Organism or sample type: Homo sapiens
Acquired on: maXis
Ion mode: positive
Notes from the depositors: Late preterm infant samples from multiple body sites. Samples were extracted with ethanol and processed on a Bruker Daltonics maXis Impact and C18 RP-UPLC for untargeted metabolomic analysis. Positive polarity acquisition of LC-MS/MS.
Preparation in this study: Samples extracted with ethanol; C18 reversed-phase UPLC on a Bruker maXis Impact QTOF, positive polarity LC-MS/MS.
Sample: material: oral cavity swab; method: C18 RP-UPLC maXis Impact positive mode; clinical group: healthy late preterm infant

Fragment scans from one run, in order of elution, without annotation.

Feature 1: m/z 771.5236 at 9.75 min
{"ions": {"87.045": 8, "99.082": 2, "101.099": 1, "115.075": 5, "117.093": 6, "157.105": 3, "157.123": 3, "175.135": 4, "176.136": 1, "184.075": 6, "186.127": 2, "200.122": 4, "229.146": 1, "233.176": 2, "337.108": 4, "341.196": 2, "389.252": 4, "445.286": 2, "447.290": 3, "475.290": 3, "505.340": 4, "533.334": 2, "561.354": 2, "563.375": 4, "619.408": 1, "621.420": 5, "627.539": 3, "628.543": 3, "679.458": 4, "680.472": 2, "735.489": 2, "737.505": 3, "748.518": 2, "749.016": 2, "769.537": 3, "771.520": 100}}

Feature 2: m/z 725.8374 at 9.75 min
{"ions": {"115.075": 3, "117.093": 6, "157.123": 5, "175.136": 4, "186.124": 6, "273.194": 2, "313.201": 3, "322.206": 3, "337.103": 3, "351.232": 4, "380.242": 4, "380.747": 3, "389.252": 5, "409.267": 7, "409.775": 4, "437.283": 3, "438.293": 9, "438.803": 5, "439.290": 3, "447.295": 6, "467.311": 5, "467.818": 4, "468.317": 3, "496.334": 7, "496.832": 2, "505.334": 4, "525.351": 6, "554.374": 3, "554.877": 3, "563.383": 3, "612.409": 3, "621.417": 6, "679.464": 5, "680.466": 4, "723.480": 5, "725.836": 100}}

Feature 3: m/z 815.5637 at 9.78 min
{"ions": {"99.081": 2, "115.076": 2, "117.091": 6, "118.093": 1, "157.104": 3, "157.122": 3, "175.133": 4, "184.072": 3, "186.123": 2, "215.145": 2, "233.176": 2, "244.168": 2, "291.221": 1, "313.198": 2, "331.211": 1, "337.107": 2, "365.139": 1, "389.253": 6, "447.295": 4, "503.319": 1, "505.336": 5, "506.339": 1, "561.358": 1, "563.378": 4, "564.375": 2, "621.418": 4, "622.420": 2, "634.583": 2, "652.585": 1, "679.460": 4, "680.475": 1, "737.508": 4, "738.507": 2, "795.548": 3, "796.554": 1, "815.566": 100}}

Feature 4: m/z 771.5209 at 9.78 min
{"ions": {"87.045": 9, "99.080": 2, "115.074": 3, "117.092": 5, "157.123": 2, "175.135": 4, "184.075": 8, "200.124": 2, "203.130": 2, "258.164": 1, "337.108": 4, "341.309": 2, "365.145": 1, "387.237": 1, "389.247": 3, "417.247": 4, "447.297": 2, "475.289": 2, "505.337": 3, "533.329": 2, "561.359": 1, "563.383": 3, "619.399": 1, "621.425": 2, "622.418": 1, "627.538": 5, "628.535": 2, "629.550": 2, "679.462": 3, "680.468": 2, "737.500": 1, "748.512": 2, "749.022": 2, "768.504": 2, "769.548": 1, "771.521": 100}}

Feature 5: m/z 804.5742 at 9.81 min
{"ions": {"81.032": 13, "99.081": 24, "108.086": 23, "115.077": 35, "117.092": 100, "137.108": 14, "157.121": 35, "175.134": 94, "176.137": 12, "186.125": 45, "233.177": 50, "291.218": 17, "313.199": 19, "331.209": 23, "371.243": 16, "389.252": 55, "390.253": 14, "429.284": 16, "447.295": 95, "448.299": 23, "503.316": 12, "505.339": 70, "506.339": 25, "561.362": 14, "563.377": 64, "564.381": 15, "619.402": 16, "621.421": 75, "622.422": 22, "679.463": 51, "680.470": 18, "737.505": 40, "738.506": 16, "795.549": 29, "796.554": 15, "802.897": 38}}

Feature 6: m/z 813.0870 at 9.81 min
{"ions": {"99.081": 31, "115.077": 25, "117.092": 100, "157.103": 43, "157.123": 51, "175.134": 81, "184.074": 49, "186.125": 42, "215.148": 27, "233.175": 39, "234.179": 13, "244.168": 18, "273.186": 12, "291.220": 20, "313.198": 28, "331.211": 22, "337.104": 12, "371.240": 22, "389.253": 76, "390.256": 21, "447.293": 93, "448.299": 22, "505.337": 87, "506.343": 28, "561.363": 15, "563.380": 87, "564.383": 24, "619.408": 13, "621.420": 79, "622.421": 26, "679.463": 64, "680.474": 26, "737.504": 59, "738.511": 27, "795.545": 46, "796.555": 19}}

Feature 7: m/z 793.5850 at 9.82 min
{"ions": {"87.045": 38, "99.081": 23, "101.098": 11, "108.087": 58, "115.077": 38, "116.076": 5, "117.092": 94, "118.094": 12, "133.089": 5, "137.107": 47, "157.123": 64, "159.139": 8, "166.129": 25, "173.120": 8, "175.134": 100, "176.137": 7, "184.074": 18, "195.150": 8, "204.154": 7, "231.158": 6, "233.176": 53, "234.178": 9, "251.188": 9, "291.218": 24, "292.225": 6, "309.226": 8, "337.107": 12, "349.258": 8, "367.274": 11, "389.257": 7, "425.313": 10, "447.292": 8, "467.314": 7, "483.351": 8, "505.339": 7, "563.370": 7}}

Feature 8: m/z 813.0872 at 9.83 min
{"ions": {"99.080": 23, "115.076": 28, "117.092": 68, "157.104": 41, "157.121": 38, "175.134": 80, "176.137": 14, "184.074": 17, "186.125": 61, "215.148": 28, "233.175": 42, "244.168": 23, "273.187": 18, "291.218": 18, "313.199": 23, "331.209": 26, "337.109": 16, "371.240": 18, "389.252": 70, "390.256": 16, "447.293": 100, "448.301": 27, "503.318": 17, "505.336": 93, "506.341": 21, "561.366": 17, "563.379": 96, "564.379": 29, "621.419": 72, "622.422": 31, "679.461": 75, "680.467": 29, "737.505": 59, "738.500": 26, "795.545": 35, "796.549": 16}}

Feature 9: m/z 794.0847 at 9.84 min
{"ions": {"87.045": 36, "99.081": 28, "101.098": 7, "108.087": 66, "115.076": 44, "117.091": 100, "118.095": 9, "133.084": 5, "137.108": 38, "157.100": 4, "157.123": 49, "158.126": 8, "159.136": 8, "166.129": 12, "173.116": 5, "175.133": 94, "176.138": 6, "184.075": 6, "195.148": 7, "215.164": 4, "233.176": 33, "234.179": 8, "251.187": 5, "291.216": 12, "309.230": 10, "337.105": 7, "349.262": 9, "367.268": 14, "409.269": 4, "425.309": 8, "426.317": 4, "438.284": 4, "467.313": 4, "483.353": 3, "496.336": 6, "737.491": 4}}

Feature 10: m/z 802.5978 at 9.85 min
{"ions": {"87.045": 15, "99.081": 27, "115.076": 50, "117.092": 100, "157.105": 26, "157.123": 44, "175.133": 80, "186.125": 42, "215.146": 18, "233.176": 51, "313.199": 23, "331.211": 27, "371.243": 20, "389.252": 70, "390.257": 15, "445.279": 18, "447.295": 90, "448.298": 18, "503.323": 22, "505.338": 71, "506.339": 18, "561.363": 13, "563.377": 66, "564.382": 22, "619.405": 13, "621.419": 69, "622.428": 18, "677.448": 13, "679.462": 54, "680.469": 21, "737.505": 48, "738.510": 20, "795.544": 30, "796.544": 14, "800.541": 15, "801.045": 14}}

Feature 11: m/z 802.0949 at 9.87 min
{"ions": {"81.032": 14, "87.044": 19, "99.080": 27, "108.086": 17, "115.076": 58, "117.091": 100, "157.105": 23, "157.123": 37, "175.134": 72, "186.126": 30, "233.176": 46, "313.200": 20, "331.209": 33, "387.236": 15, "389.252": 79, "390.253": 14, "445.279": 18, "447.294": 87, "448.300": 21, "503.321": 18, "505.336": 72, "506.340": 22, "561.361": 14, "563.378": 66, "564.380": 22, "619.402": 14, "621.421": 62, "622.425": 18, "677.443": 14, "679.464": 53, "680.469": 19, "737.506": 50, "738.507": 19, "795.546": 37, "796.549": 16, "800.540": 45}}

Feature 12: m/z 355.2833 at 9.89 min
{"ions": {"105.033": 5, "355.285": 100}}

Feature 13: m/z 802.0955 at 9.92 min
{"ions": {"87.045": 6, "99.081": 7, "108.085": 5, "115.077": 18, "117.092": 29, "157.104": 9, "157.123": 15, "175.134": 27, "186.125": 9, "233.175": 14, "255.158": 4, "313.201": 7, "331.209": 8, "387.237": 10, "389.254": 20, "445.278": 9, "447.294": 25, "448.300": 5, "503.321": 7, "505.337": 22, "506.342": 7, "561.359": 5, "563.377": 23, "564.382": 5, "619.409": 6, "621.419": 18, "622.420": 6, "677.452": 5, "679.460": 16, "680.462": 7, "737.506": 16, "738.508": 4, "795.543": 10, "796.561": 5, "799.533": 5, "800.541": 100}}

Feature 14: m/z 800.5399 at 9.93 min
{"ions": {"87.044": 10, "99.081": 8, "108.087": 4, "115.076": 11, "117.092": 18, "157.107": 5, "157.122": 8, "175.134": 14, "185.118": 2, "186.126": 7, "215.151": 3, "233.176": 11, "291.218": 4, "313.198": 4, "331.210": 5, "371.239": 2, "389.253": 13, "445.277": 4, "447.293": 17, "487.328": 2, "503.318": 4, "505.337": 11, "561.366": 3, "563.377": 12, "564.380": 4, "619.407": 3, "621.419": 9, "622.421": 3, "677.446": 2, "679.464": 12, "680.466": 4, "737.504": 11, "738.501": 5, "795.542": 7, "796.556": 4, "800.542": 100}}

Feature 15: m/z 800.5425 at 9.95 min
{"ions": {"87.045": 6, "99.081": 4, "108.087": 2, "115.076": 8, "117.092": 13, "157.123": 4, "175.133": 6, "203.130": 2, "215.148": 3, "233.174": 4, "291.216": 2, "313.202": 2, "337.112": 2, "387.235": 2, "389.253": 8, "390.252": 2, "417.246": 2, "445.282": 2, "447.294": 8, "475.292": 2, "503.324": 3, "505.332": 6, "506.336": 2, "563.381": 4, "564.384": 2, "621.419": 7, "622.428": 2, "649.417": 2, "679.461": 8, "680.469": 3, "737.506": 5, "738.506": 3, "795.549": 4, "796.559": 2, "797.554": 2, "800.542": 100}}

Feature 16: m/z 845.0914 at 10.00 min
{"ions": {"81.032": 1, "99.081": 2, "117.091": 4, "157.107": 2, "157.122": 3, "175.133": 3, "186.125": 5, "215.144": 2, "233.177": 2, "273.185": 1, "302.209": 1, "313.198": 2, "331.206": 1, "337.108": 1, "389.254": 4, "447.295": 7, "448.297": 2, "503.319": 1, "505.336": 6, "506.339": 2, "563.380": 5, "564.385": 2, "621.419": 6, "622.418": 2, "679.459": 5, "680.464": 2, "737.509": 3, "738.507": 2, "795.546": 3, "796.547": 1, "841.589": 4, "841.922": 4, "842.260": 3, "842.597": 3, "843.576": 9, "845.088": 100}}

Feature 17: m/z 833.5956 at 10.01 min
{"ions": {"87.045": 13, "99.081": 26, "101.097": 13, "108.086": 23, "115.076": 36, "117.092": 100, "137.108": 11, "157.106": 21, "157.123": 42, "159.138": 11, "175.134": 66, "177.120": 12, "186.124": 28, "215.148": 14, "233.176": 48, "313.198": 24, "331.210": 28, "371.239": 12, "387.238": 11, "389.252": 50, "390.255": 12, "447.294": 74, "448.302": 17, "503.322": 22, "505.335": 59, "506.339": 14, "563.377": 47, "564.376": 16, "621.420": 53, "622.426": 17, "679.460": 50, "680.469": 11, "737.504": 44, "738.502": 16, "795.545": 33, "796.551": 16}}

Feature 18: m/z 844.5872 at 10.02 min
{"ions": {"99.082": 3, "115.076": 2, "117.092": 6, "157.104": 3, "157.123": 3, "175.134": 4, "186.125": 3, "215.146": 2, "233.175": 2, "244.167": 1, "273.189": 1, "313.199": 1, "331.208": 1, "389.251": 5, "390.257": 1, "447.295": 6, "448.298": 1, "505.336": 5, "506.339": 1, "561.360": 1, "563.378": 6, "564.383": 1, "619.403": 1, "621.420": 5, "622.424": 2, "679.462": 5, "680.464": 1, "737.504": 5, "738.508": 2, "795.547": 3, "796.554": 2, "841.584": 2, "841.920": 2, "842.247": 1, "842.594": 1, "844.586": 100}}

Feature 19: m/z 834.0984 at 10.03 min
{"ions": {"81.033": 11, "99.081": 34, "108.087": 17, "115.076": 46, "117.092": 100, "137.107": 14, "157.105": 31, "157.123": 45, "175.133": 90, "186.125": 25, "215.147": 16, "233.177": 50, "313.199": 15, "331.212": 26, "371.241": 21, "389.251": 67, "390.256": 14, "445.277": 16, "447.294": 77, "448.298": 20, "503.322": 14, "505.336": 66, "506.342": 16, "561.361": 11, "563.377": 54, "564.381": 18, "619.405": 14, "621.419": 57, "622.420": 24, "677.443": 13, "679.463": 58, "680.465": 19, "735.487": 12, "737.507": 45, "738.505": 19, "795.550": 38}}

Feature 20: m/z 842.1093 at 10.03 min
{"ions": {"87.044": 21, "99.082": 31, "115.076": 35, "117.092": 100, "157.105": 47, "157.123": 63, "175.134": 88, "177.119": 14, "186.124": 62, "215.148": 33, "233.175": 51, "244.168": 26, "273.189": 25, "291.218": 19, "302.208": 13, "313.199": 17, "331.212": 21, "371.240": 15, "389.254": 64, "390.257": 18, "447.295": 88, "448.294": 20, "503.320": 21, "505.335": 82, "506.337": 32, "563.379": 93, "564.383": 33, "621.418": 96, "622.425": 33, "677.447": 14, "679.463": 97, "680.468": 33, "737.505": 69, "738.505": 22, "795.545": 49, "796.550": 21}}

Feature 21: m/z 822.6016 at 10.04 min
{"ions": {"81.070": 5, "87.045": 33, "99.081": 28, "101.096": 11, "108.086": 73, "115.076": 45, "117.091": 99, "118.095": 9, "137.108": 40, "157.124": 47, "158.127": 6, "159.138": 14, "166.128": 26, "173.119": 5, "175.133": 100, "176.135": 11, "195.149": 8, "204.151": 5, "215.168": 7, "231.165": 4, "233.176": 53, "234.180": 6, "251.187": 7, "273.206": 4, "291.219": 11, "292.222": 5, "309.225": 5, "337.102": 6, "349.265": 10, "367.267": 14, "407.299": 4, "425.315": 14, "426.319": 6, "483.354": 6, "795.552": 4, "819.501": 4}}

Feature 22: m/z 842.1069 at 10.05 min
{"ions": {"87.045": 16, "99.081": 33, "115.076": 38, "117.092": 97, "157.104": 48, "157.124": 48, "175.134": 91, "186.125": 63, "215.148": 36, "233.175": 47, "244.166": 23, "291.217": 20, "313.200": 30, "331.210": 33, "371.240": 19, "389.253": 81, "390.254": 20, "445.276": 14, "447.294": 97, "448.296": 25, "503.320": 21, "505.337": 100, "506.339": 33, "561.364": 21, "563.377": 91, "564.378": 30, "619.404": 15, "621.420": 94, "622.423": 36, "679.462": 82, "680.465": 37, "737.502": 63, "738.510": 36, "795.547": 59, "796.549": 18, "842.104": 16}}

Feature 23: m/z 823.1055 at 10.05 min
{"ions": {"79.067": 6, "81.073": 3, "87.045": 26, "97.067": 7, "99.081": 27, "101.061": 4, "101.097": 9, "108.087": 67, "115.076": 34, "117.092": 100, "118.095": 7, "135.102": 4, "137.107": 28, "157.122": 45, "158.126": 5, "159.139": 8, "166.128": 13, "173.115": 6, "175.134": 81, "176.136": 9, "195.149": 5, "204.154": 5, "231.158": 3, "233.175": 38, "234.182": 7, "251.189": 6, "273.206": 3, "291.217": 18, "309.232": 8, "349.259": 4, "367.269": 9, "407.303": 3, "425.318": 14, "483.360": 4, "599.445": 4, "821.557": 4}}

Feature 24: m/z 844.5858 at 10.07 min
{"ions": {"99.081": 2, "115.076": 1, "117.092": 5, "157.104": 2, "157.123": 2, "175.133": 3, "186.125": 3, "215.147": 2, "233.176": 2, "244.167": 1, "273.190": 1, "313.199": 1, "331.212": 2, "371.244": 1, "389.252": 5, "390.257": 1, "447.294": 7, "448.299": 1, "505.337": 6, "506.339": 2, "561.364": 1, "563.378": 5, "564.381": 2, "619.402": 1, "621.421": 5, "622.422": 2, "679.462": 5, "680.464": 2, "737.504": 4, "738.508": 2, "795.547": 3, "796.549": 2, "841.920": 1, "842.254": 1, "842.597": 1, "844.586": 100}}

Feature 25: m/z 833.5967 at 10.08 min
{"ions": {"87.045": 16, "99.081": 27, "108.087": 27, "115.076": 45, "117.092": 100, "157.105": 31, "157.123": 55, "175.134": 82, "186.125": 42, "215.148": 15, "233.175": 57, "291.217": 21, "313.200": 21, "331.210": 31, "387.237": 14, "389.252": 61, "445.279": 17, "447.295": 86, "448.298": 21, "503.321": 19, "505.337": 76, "506.340": 17, "563.379": 65, "564.380": 21, "619.405": 17, "621.419": 61, "622.420": 19, "679.461": 60, "680.464": 22, "737.503": 48, "738.506": 20, "795.546": 41, "796.554": 15, "829.558": 16, "830.064": 48, "830.564": 35}}

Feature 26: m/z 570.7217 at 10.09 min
{"ions": {"154.058": 2, "155.077": 2, "174.072": 8, "175.070": 5, "175.128": 2, "191.017": 3, "203.095": 12, "204.090": 3, "209.031": 4, "232.113": 8, "233.114": 3, "247.049": 5, "249.062": 10, "251.060": 2, "261.135": 3, "305.088": 4, "307.109": 4, "313.200": 3, "337.102": 4, "347.132": 2, "365.142": 5, "389.253": 4, "423.194": 4, "447.295": 5, "467.816": 2, "481.233": 3, "505.340": 5, "539.275": 2, "563.382": 4, "570.721": 100}}

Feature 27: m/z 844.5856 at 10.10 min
{"ions": {"99.081": 2, "115.076": 2, "117.092": 5, "157.104": 3, "157.123": 2, "175.134": 4, "186.125": 3, "215.147": 2, "233.176": 2, "244.167": 1, "273.191": 1, "291.218": 1, "313.200": 1, "331.211": 1, "371.241": 1, "389.253": 5, "429.284": 1, "447.292": 5, "448.299": 2, "503.320": 1, "505.335": 6, "506.341": 1, "561.364": 1, "563.378": 5, "564.381": 2, "621.420": 6, "622.423": 2, "679.465": 5, "680.465": 2, "737.505": 4, "738.510": 2, "795.549": 3, "796.549": 1, "841.924": 1, "842.260": 1, "844.586": 100}}

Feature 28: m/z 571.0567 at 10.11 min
{"ions": {"87.046": 3, "99.080": 3, "117.089": 3, "133.086": 3, "154.057": 4, "155.058": 3, "161.012": 3, "174.072": 8, "175.072": 5, "203.091": 5, "204.094": 4, "209.033": 7, "211.026": 3, "232.115": 9, "233.112": 3, "247.051": 3, "249.064": 8, "251.058": 7, "261.113": 3, "307.106": 4, "313.201": 4, "331.210": 4, "337.106": 6, "365.139": 7, "389.247": 4, "423.190": 3, "447.293": 7, "505.340": 4, "506.340": 4, "539.276": 4, "563.376": 11, "571.056": 100}}

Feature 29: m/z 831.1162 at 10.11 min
{"ions": {"87.045": 9, "99.081": 15, "108.087": 7, "115.076": 21, "117.092": 47, "157.123": 24, "175.134": 39, "186.124": 16, "215.146": 7, "233.176": 20, "291.217": 10, "313.199": 10, "331.210": 13, "371.242": 7, "387.238": 7, "389.253": 32, "445.280": 7, "447.294": 40, "448.297": 8, "503.327": 6, "505.335": 35, "506.339": 10, "561.367": 10, "563.375": 30, "564.383": 11, "619.406": 10, "621.420": 26, "622.423": 9, "679.463": 27, "680.464": 8, "735.490": 6, "737.501": 25, "738.510": 12, "795.547": 17, "796.549": 8, "829.563": 100}}

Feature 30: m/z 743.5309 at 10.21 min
{"ions": {"99.080": 53, "117.091": 100, "157.104": 28, "157.125": 40, "175.134": 53, "186.124": 38, "215.147": 35, "233.178": 26, "244.169": 28, "313.196": 38, "351.229": 34, "389.254": 61, "409.269": 35, "409.765": 36, "410.270": 27, "438.291": 100, "438.789": 30, "439.292": 29, "447.293": 92, "467.312": 78, "467.813": 27, "496.334": 63, "496.834": 42, "505.337": 72, "506.337": 26, "525.347": 51, "525.853": 37, "554.372": 49, "554.870": 36, "563.379": 71, "564.379": 26, "603.537": 42, "621.423": 56, "679.463": 62, "737.503": 74, "738.503": 34}}

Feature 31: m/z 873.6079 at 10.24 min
{"ions": {"99.081": 3, "115.076": 2, "117.092": 6, "157.105": 2, "157.122": 4, "175.133": 6, "186.124": 5, "215.145": 3, "233.175": 4, "244.168": 2, "273.187": 2, "313.199": 2, "331.210": 2, "389.251": 6, "390.255": 1, "447.294": 7, "448.297": 2, "505.336": 6, "506.343": 2, "561.367": 1, "563.376": 8, "564.378": 2, "619.409": 1, "621.419": 8, "622.424": 3, "679.464": 7, "680.464": 3, "737.506": 5, "738.505": 2, "795.543": 5, "796.549": 3, "853.584": 3, "854.591": 1, "871.132": 1, "871.635": 1, "873.607": 100}}

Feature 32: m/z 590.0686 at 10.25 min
{"ions": {"87.045": 2, "117.091": 3, "155.078": 4, "174.072": 6, "183.077": 2, "191.020": 2, "203.094": 6, "204.095": 2, "209.034": 3, "232.114": 6, "249.058": 3, "251.058": 2, "261.136": 4, "289.101": 2, "305.088": 2, "307.104": 3, "313.202": 3, "331.213": 2, "337.107": 2, "365.145": 3, "380.244": 2, "389.253": 5, "423.190": 3, "447.293": 6, "481.231": 2, "496.331": 2, "505.337": 4, "506.333": 2, "539.274": 2, "563.378": 5, "590.068": 100}}

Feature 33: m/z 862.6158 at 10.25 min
{"ions": {"87.045": 15, "99.080": 33, "101.098": 14, "108.087": 20, "115.076": 50, "117.092": 100, "157.106": 36, "157.121": 52, "175.134": 87, "186.125": 47, "215.146": 18, "233.176": 52, "291.218": 17, "331.212": 28, "371.242": 15, "389.251": 57, "445.281": 18, "447.292": 80, "448.298": 15, "505.335": 60, "506.341": 23, "561.361": 16, "563.378": 63, "564.383": 15, "621.419": 47, "622.421": 19, "679.460": 59, "680.470": 31, "737.503": 48, "738.501": 15, "795.547": 39, "796.551": 16, "853.591": 27, "859.084": 42, "859.583": 24, "860.095": 15}}

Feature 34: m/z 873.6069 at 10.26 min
{"ions": {"87.045": 1, "99.081": 3, "115.076": 2, "117.091": 6, "157.104": 3, "157.123": 3, "175.134": 5, "186.124": 4, "215.146": 3, "233.175": 3, "244.168": 2, "273.189": 1, "291.218": 1, "313.198": 2, "331.211": 1, "371.241": 1, "389.252": 5, "447.295": 7, "448.298": 2, "503.320": 1, "505.336": 7, "506.342": 2, "563.378": 7, "564.381": 2, "621.419": 7, "622.422": 2, "679.461": 6, "680.463": 2, "737.504": 6, "738.508": 3, "795.545": 4, "796.550": 2, "853.593": 2, "871.133": 1, "871.634": 1, "873.607": 100}}

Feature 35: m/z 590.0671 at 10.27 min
{"ions": {"117.091": 3, "154.056": 1, "155.079": 2, "174.073": 6, "175.071": 3, "203.094": 5, "204.092": 3, "232.113": 4, "233.113": 2, "247.049": 3, "249.064": 6, "261.134": 2, "262.133": 2, "290.159": 2, "305.092": 2, "307.104": 3, "313.205": 3, "331.213": 2, "365.148": 3, "371.241": 2, "380.248": 2, "389.255": 3, "390.251": 2, "409.271": 2, "423.191": 2, "438.289": 2, "447.297": 5, "448.295": 2, "481.232": 3, "505.337": 4, "525.357": 2, "541.277": 2, "563.377": 4, "590.069": 100}}

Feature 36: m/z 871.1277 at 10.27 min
{"ions": {"87.045": 17, "99.081": 37, "108.086": 15, "115.076": 23, "117.092": 72, "157.105": 47, "157.122": 52, "175.134": 80, "186.125": 64, "215.147": 23, "233.175": 52, "244.168": 26, "273.185": 23, "291.218": 17, "313.200": 15, "331.209": 26, "371.243": 17, "389.253": 71, "390.256": 16, "429.282": 14, "447.295": 98, "448.297": 20, "505.337": 100, "506.340": 20, "561.364": 17, "563.378": 82, "564.383": 27, "621.421": 75, "622.419": 27, "679.463": 89, "680.466": 32, "737.506": 82, "738.505": 33, "795.547": 49, "796.548": 20, "853.589": 40}}

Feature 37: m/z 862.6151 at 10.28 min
{"ions": {"87.044": 13, "99.081": 29, "108.086": 15, "115.076": 32, "117.092": 100, "137.107": 13, "157.105": 28, "157.123": 46, "175.134": 70, "186.126": 40, "215.164": 12, "233.177": 47, "291.218": 19, "313.198": 16, "389.253": 45, "445.280": 15, "447.293": 57, "448.298": 15, "505.336": 51, "506.338": 14, "561.364": 13, "563.377": 40, "564.379": 14, "621.419": 45, "622.425": 18, "677.448": 12, "679.463": 48, "680.469": 23, "737.506": 43, "738.504": 17, "795.543": 30, "853.583": 19, "858.581": 23, "859.084": 59, "859.586": 36, "860.086": 16}}

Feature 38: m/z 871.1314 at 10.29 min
{"ions": {"87.045": 30, "99.081": 45, "115.077": 32, "117.092": 100, "157.107": 32, "157.122": 56, "175.133": 82, "186.125": 53, "215.143": 20, "233.174": 49, "244.166": 19, "273.189": 19, "291.218": 23, "313.197": 15, "331.212": 25, "389.252": 66, "390.256": 17, "447.294": 95, "448.297": 24, "505.335": 91, "506.341": 16, "561.361": 17, "563.378": 90, "564.382": 27, "619.415": 15, "621.421": 83, "622.425": 32, "679.463": 95, "680.465": 35, "737.506": 76, "738.507": 32, "795.545": 55, "796.548": 30, "853.589": 40, "854.587": 20, "871.129": 18}}

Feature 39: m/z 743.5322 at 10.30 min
{"ions": {"99.081": 43, "115.077": 31, "117.091": 87, "157.105": 36, "157.122": 43, "175.133": 73, "186.127": 42, "233.179": 36, "244.168": 26, "351.228": 33, "380.248": 41, "389.252": 65, "409.272": 66, "409.770": 38, "438.290": 100, "438.793": 64, "447.297": 81, "467.309": 93, "467.810": 39, "496.333": 71, "496.831": 23, "497.335": 27, "505.334": 62, "525.355": 61, "525.857": 31, "554.372": 41, "554.875": 30, "563.376": 74, "583.398": 28, "583.906": 23, "584.397": 23, "621.426": 89, "622.429": 25, "679.464": 63, "737.506": 93, "738.507": 38}}

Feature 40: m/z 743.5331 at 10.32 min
{"ions": {"87.044": 35, "99.080": 35, "115.076": 30, "117.092": 100, "157.104": 49, "157.121": 39, "175.135": 73, "186.124": 50, "233.176": 38, "331.211": 28, "351.230": 46, "380.247": 62, "380.750": 28, "389.251": 81, "409.270": 90, "409.769": 35, "438.292": 97, "438.788": 54, "447.293": 80, "467.311": 91, "467.813": 42, "496.332": 56, "496.836": 40, "505.336": 48, "525.355": 58, "525.857": 33, "554.374": 56, "554.876": 38, "563.381": 55, "583.396": 35, "603.531": 28, "612.416": 25, "621.421": 91, "679.462": 73, "737.500": 79, "738.510": 49}}
